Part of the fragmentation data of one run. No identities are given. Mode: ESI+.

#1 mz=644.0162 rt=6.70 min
high [25-100%]: 469.3646. mid [5-25%]: 165.0926, 184.0766, 199.0218, 286.9875, 465.2301, 465.3692, 470.3706, 471.3685. low [0-5%]: 217.0212, 301.1352, 363.2467, 363.2787, 364.2842, 458.3086, 468.3615.

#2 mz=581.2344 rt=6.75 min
high [25-100%]: 301.1392, 377.1544, 581.2338. mid [5-25%]: 302.1417, 359.1463, 525.1766. low [0-5%]: 173.0805, 193.0464, 302.0981, 321.0862, 378.1621, 526.1747.

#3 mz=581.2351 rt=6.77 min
high [25-100%]: 301.1405, 581.2349. mid [5-25%]: 302.1419, 359.1501, 377.1546, 378.1578, 525.1694. low [0-5%]: 303.1481.

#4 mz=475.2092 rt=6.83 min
high [25-100%]: 475.2086. mid [5-25%]: 134.9976, 149.0045, 149.0202, 172.9507, 184.0651, 231.1428, 245.0704, 245.0860, 271.1253, 294.1539, 413.2585, 473.1856. low [0-5%]: 139.0690, 160.0852, 171.0756, 184.0072, 193.1864, 198.1083, 203.1041, 205.0095, 208.9338, 215.0906, 246.0766, 355.2143, 419.1217, 420.1550, 473.3366.

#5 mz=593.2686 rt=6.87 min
high [25-100%]: 593.2719. mid [5-25%]: 161.0968, 184.0743, 203.0725, 203.1420, 245.0525, 245.0798, 268.1055, 301.1358, 311.2442, 349.1824, 350.2051, 371.1788, 373.1985, 389.1896, 463.1538, 521.2251, 537.2095, 591.2670. low [0-5%]: 162.1017, 185.0722, 203.1103, 205.0837, 240.1216, 246.0870, 372.1265, 505.0161, 538.1876.

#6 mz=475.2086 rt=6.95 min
high [25-100%]: 149.0191, 184.0732, 195.1165, 231.1394, 271.1332. mid [5-25%]: 95.0753, 109.0982, 113.0535, 135.0062, 143.1029, 161.0626, 171.0769, 185.0769, 185.1073, 190.0980, 195.0669, 213.1262, 232.1121, 232.1430, 245.0701, 271.0775, 273.1838, 301.1473, 347.1723, 413.2465, 414.2817, 419.1547, 473.3064.

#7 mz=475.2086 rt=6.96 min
high [25-100%]: 231.1387, 475.2076. mid [5-25%]: 120.0129, 124.9955, 129.0690, 140.0594, 167.0912, 172.9508, 184.0762, 185.1367, 194.9189, 195.1153, 205.1248, 213.1278, 231.1225, 245.0629, 245.0881, 253.1109, 271.0795, 271.1274, 301.1392, 347.2161, 367.3053, 413.2428, 419.1409, 435.1573, 473.3305, 473.4272.

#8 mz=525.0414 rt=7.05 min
high [25-100%]: 149.0227, 172.9547, 184.0724. mid [5-25%]: 104.1076, 150.0274, 167.0352, 167.0530, 174.9551, 185.0768, 189.0135, 190.9636, 192.9609, 203.0624, 221.0775, 243.0615, 245.0129, 247.0113, 275.1310, 297.1084, 333.0835, 433.0230, 487.0576, 488.0661, 489.0733, 506.3675, 522.2158, 523.0443, 525.0428.

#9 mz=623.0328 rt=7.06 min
high [25-100%]: 475.9883, 477.9861, 540.0057, 558.0174, 623.0310. mid [5-25%]: 149.0206, 184.0738, 245.9367, 287.9468, 289.9419, 291.9408, 311.9351, 329.9578, 331.9515, 349.9596, 351.9636, 391.9591, 393.9649, 413.9741, 415.9718, 416.9592, 455.9834, 457.9774, 477.9258, 478.9831, 539.9113, 541.0076, 559.0201.

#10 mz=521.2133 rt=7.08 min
high [25-100%]: 149.0225, 184.0727, 299.1222, 521.2131. mid [5-25%]: 150.0265, 203.0705, 245.0089, 245.0773, 277.1439, 300.1261. low [0-5%]: 172.9592, 185.0719, 190.9646, 297.1013, 317.1385.

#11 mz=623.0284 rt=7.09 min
high [25-100%]: 455.9861, 475.9901, 477.9928, 540.0065, 558.0190, 623.0325. mid [5-25%]: 184.0695, 204.9739, 246.9192, 247.9347, 289.9519, 290.9327, 291.9381, 329.9620, 331.9173, 331.9538, 333.9475, 351.9619, 352.9398, 353.9570, 393.9686, 413.9340, 413.9777, 414.9598, 415.9686, 457.9814, 520.0027, 541.0138.

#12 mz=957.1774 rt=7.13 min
high [25-100%]: 489.0814, 491.0790. mid [5-25%]: 299.1233, 490.0848, 492.0823, 493.0771. low [0-5%]: 245.0118, 247.0098.

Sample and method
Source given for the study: animalia
Instrument: maXis
Preparation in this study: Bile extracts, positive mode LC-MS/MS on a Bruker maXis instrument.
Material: bile
Method: positive mode LC-MS/MS, maXis
Title: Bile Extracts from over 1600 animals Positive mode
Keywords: Bile Acids, Animals, Bile Salts
